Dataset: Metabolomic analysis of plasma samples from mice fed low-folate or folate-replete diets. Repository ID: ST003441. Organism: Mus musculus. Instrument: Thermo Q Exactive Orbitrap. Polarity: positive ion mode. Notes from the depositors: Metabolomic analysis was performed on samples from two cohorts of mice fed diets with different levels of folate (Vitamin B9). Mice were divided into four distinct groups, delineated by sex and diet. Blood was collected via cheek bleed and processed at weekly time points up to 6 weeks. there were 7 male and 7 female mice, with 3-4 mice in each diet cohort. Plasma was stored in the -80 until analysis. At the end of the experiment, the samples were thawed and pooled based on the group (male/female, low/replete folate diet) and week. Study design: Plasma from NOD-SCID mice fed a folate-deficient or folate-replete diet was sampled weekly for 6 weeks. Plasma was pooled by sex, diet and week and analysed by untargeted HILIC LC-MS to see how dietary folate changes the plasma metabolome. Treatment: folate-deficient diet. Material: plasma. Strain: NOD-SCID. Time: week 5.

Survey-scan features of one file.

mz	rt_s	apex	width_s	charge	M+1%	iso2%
177.066	183	2.4e5	11	-	-	-
153.091	183	2.4e5	32	-	-	-
84.620	183	1.7e5	8	-	-	-
220.108	183	1.3e5	23	-	-	-
280.154	183	1.0e5	20	-	-	-
225.110	183	1.0e5	20	-	-	-
162.055	183	9.5e4	8	-	-	-
73.076	183	9.0e4	77	-	-	-
185.117	183	8.8e4	17	-	-	-
97.076	183	8.5e4	12	-	-	-
794.565	183	8.4e4	13	-	-	-
911.978	183	8.0e4	8	-	-	-
195.088	183	8.0e4	8	-	-	-
168.113	183	7.4e4	7	-	-	-
164.082	183	7.3e4	8	-	-	-
136.039	185	7.7e5	13	-	-	-
123.091	185	2.0e5	8	-	-	-
91.971	185	1.6e5	30	-	-	-
107.070	185	9.9e4	8	-	-	-
231.124	186	2.7e5	47	-	-	-
280.121	186	2.6e5	45	-	-	-
205.097	186	2.2e5	17	-	-	-
842.735	186	2.1e5	28	-	-	-
212.177	186	1.8e5	43	-	-	-
621.062	186	1.6e5	19	-	-	-
264.123	186	1.4e5	17	-	-	-
714.617	186	1.4e5	108	-	-	-
208.191	186	1.2e5	43	-	-	-
97.040	186	1.2e5	14	-	-	-
176.118	186	6.8e4	8	-	-	-
225.123	186	6.5e4	5	-	-	-
212.085	187	4.5e5	151	-	-	-
86.060	187	3.4e5	20	-	-	-
150.058	187	2.9e5	17	-	-	-
212.081	187	1.7e5	37	-	-	-
92.045	187	1.6e5	16	-	-	-
277.118	187	1.6e5	17	-	-	-
87.175	187	1.5e5	7	-	-	-
140.034	187	1.1e5	16	-	-	-
92.083	187	8.8e4	43	-	-	-
259.165	187	8.2e4	10	-	-	-
87.623	187	8.0e4	19	-	-	-
249.185	187	7.8e4	24	-	-	-
270.155	187	7.6e4	23	-	-	-
841.400	187	7.5e4	14	-	-	-
115.075	187	6.4e4	17	-	-	-
239.175	189	5.9e5	18	1	16	-
201.102	189	4.6e5	17	-	-	-
188.071	189	3.9e5	18	-	-	-
247.173	189	3.4e5	22	-	-	-
112.076	189	1.2e5	43	-	-	-
179.104	189	1.2e5	12	-	-	-
183.102	189	9.0e4	8	-	-	-
331.002	189	8.9e4	10	-	-	-
209.154	189	8.7e4	17	-	-	-
250.093	191	3.7e5	13	-	-	-
159.092	191	3.1e5	17	-	-	-
229.097	191	2.8e5	17	-	-	-
192.087	191	2.2e5	12	-	-	-
621.814	191	1.6e5	26	-	-	-
135.081	191	1.5e5	25	-	-	-
128.953	191	1.2e5	128	-	-	-
122.060	191	9.8e4	12	-	-	-
796.523	191	9.3e4	54	-	-	-
137.071	191	7.9e4	44	-	-	-
87.044	191	7.6e4	8	-	-	-
232.118	191	7.1e4	31	-	-	-
145.979	191	6.8e4	14	-	-	-
736.574	191	6.5e4	6	-	-	-
212.175	192	1.5e5	23	-	-	-
210.899	192	1.1e5	37	-	-	-
894.752	192	1.0e5	38	-	-	-
271.166	192	8.7e4	102	-	-	-
391.157	192	7.1e4	10	-	-	-
124.112	193	5.4e5	26	-	-	-
210.110	193	1.8e5	20	-	-	-
269.090	193	1.2e5	13	-	-	-
202.050	193	1.0e5	8	-	-	-
126.055	193	9.8e4	67	-	-	-
838.557	193	9.3e4	18	-	-	-
199.108	193	8.6e4	26	-	-	-
128.107	193	8.2e4	18	-	-	-
227.139	193	7.9e4	18	-	-	-
176.092	193	6.6e4	11	-	-	-
92.732	193	6.5e4	17	-	-	-
171.121	194	2.4e5	22	-	-	-
125.096	194	2.4e5	26	-	-	-
152.107	194	1.5e5	30	-	-	-
209.129	194	7.8e4	31	-	-	-
188.128	195	6.0e5	28	-	-	-
154.086	195	3.9e5	13	-	-	-
268.300	195	2.3e5	50	-	-	-
173.117	195	1.1e5	176	-	-	-
236.916	195	6.1e4	7	-	-	-
171.076	197	1.2e5	30	-	-	-
234.918	197	1.0e5	18	-	-	-
90.177	197	6.4e4	86	-	-	-
228.232	198	1.5e5	40	-	-	-
84.620	198	1.4e5	10	-	-	-
89.618	198	1.4e5	7	-	-	-
92.045	198	1.3e5	12	-	-	-
153.055	198	8.4e4	17	-	-	-
96.064	198	6.1e4	7	-	-	-
85.076	199	4.2e5	5	-	-	-
840.732	199	1.3e5	42	-	-	-
87.175	199	1.3e5	7	-	-	-
843.403	199	8.0e4	32	-	-	-
256.263	199	7.6e4	83	-	-	-
98.984	199	6.3e4	18	-	-	-
165.102	199	6.2e4	10	-	-	-
131.090	200	4.0e5	14	-	-	-
128.071	200	3.0e5	29	-	-	-
621.564	200	1.9e5	29	-	-	-
253.128	200	1.8e5	31	-	-	-
148.043	200	1.0e5	18	-	-	-
87.063	200	9.3e4	42	-	-	-
421.200	200	7.3e4	31	-	-	-
169.086	200	6.3e4	8	-	-	-
400.243	201	4.2e5	213	-	-	-
898.783	201	2.4e5	127	-	-	-
178.053	201	2.3e5	20	-	-	-
280.121	201	1.4e5	14	-	-	-
212.112	201	8.1e4	40	-	-	-
100.112	201	7.4e4	19	-	-	-
183.102	201	7.2e4	78	-	-	-
140.071	201	7.0e4	11	-	-	-
518.322	201	7.0e4	11	-	-	-
124.076	201	6.4e4	11	-	-	-
87.623	201	6.2e4	26	-	-	-
318.170	201	6.1e4	14	-	-	-
188.092	203	1.6e5	35	-	-	-
242.223	203	1.6e5	46	-	-	-
894.752	203	1.0e5	71	-	-	-
272.185	203	8.4e4	23	-	-	-
126.091	203	8.2e4	20	-	-	-
802.625	203	7.5e4	11	-	-	-
219.174	203	6.7e4	10	-	-	-
149.071	204	1.3e5	25	-	-	-
89.618	204	1.3e5	22	-	-	-
115.095	204	7.6e4	20	-	-	-
213.160	204	7.3e4	64	-	-	-
176.038	204	6.7e4	11	-	-	-
360.362	204	6.5e4	5	-	-	-
875.787	205	2.1e5	115	-	-	-
76.039	205	1.5e5	19	-	-	-
228.123	205	7.9e4	14	-	-	-
146.081	206	3.1e5	20	-	-	-
167.082	206	2.4e5	22	-	-	-
331.150	206	1.3e5	25	-	-	-
92.045	206	1.1e5	19	-	-	-
279.134	206	1.1e5	47	-	-	-
840.398	206	1.0e5	20	-	-	-
184.170	206	9.2e4	18	-	-	-
212.897	206	8.8e4	41	-	-	-
185.092	207	5.1e5	20	-	-	-
244.154	207	1.8e5	37	-	-	-
199.169	207	1.3e5	182	-	-	-
84.620	207	1.3e5	20	-	-	-
420.332	207	9.5e4	97	-	-	-
234.918	207	8.8e4	38	-	-	-
192.131	207	8.5e4	10	-	-	-
249.185	207	8.4e4	17	-	-	-
195.123	207	7.7e4	18	-	-	-
287.160	207	7.2e4	31	-	-	-
239.149	207	7.1e4	24	-	-	-
92.639	207	7.0e4	41	-	-	-
396.916	207	6.7e4	24	-	-	-
195.076	209	3.1e5	20	-	-	-
190.071	209	1.3e5	22	-	-	-
452.737	209	8.9e4	53	-	-	-
240.269	209	6.1e4	8	-	-	-
140.082	210	1.9e5	54	-	-	-
114.066	210	7.4e4	22	-	-	-
121.028	210	6.8e4	13	-	-	-
246.134	210	6.2e4	16	-	-	-
169.134	210	6.2e4	12	-	-	-
85.076	211	5.8e5	8	-	-	-
156.063	211	3.6e5	13	-	-	-
242.284	211	3.5e5	55	1	20	-
98.071	211	3.0e5	6	-	-	-
103.087	211	2.3e5	8	-	-	-
101.071	211	1.5e5	25	-	-	-
114.128	211	1.2e5	23	-	-	-
462.146	211	9.0e4	115	-	-	-
142.097	211	7.2e4	18	-	-	-
169.097	211	6.2e4	11	-	-	-
233.092	212	4.4e5	17	1	17	-
154.061	212	3.9e5	17	-	-	-
160.133	212	2.7e5	20	-	-	-
263.102	212	2.2e5	28	-	-	-
897.772	212	1.4e5	105	-	-	-
263.139	212	9.2e4	40	-	-	-
285.084	212	7.2e4	12	-	-	-
127.039	213	2.0e5	17	-	-	-
141.004	213	1.7e5	17	-	-	-
211.144	213	1.4e5	30	-	-	-
286.103	213	1.3e5	17	-	-	-
229.118	213	1.2e5	38	-	-	-
90.066	213	1.2e5	10	-	-	-
391.960	213	1.1e5	103	-	-	-
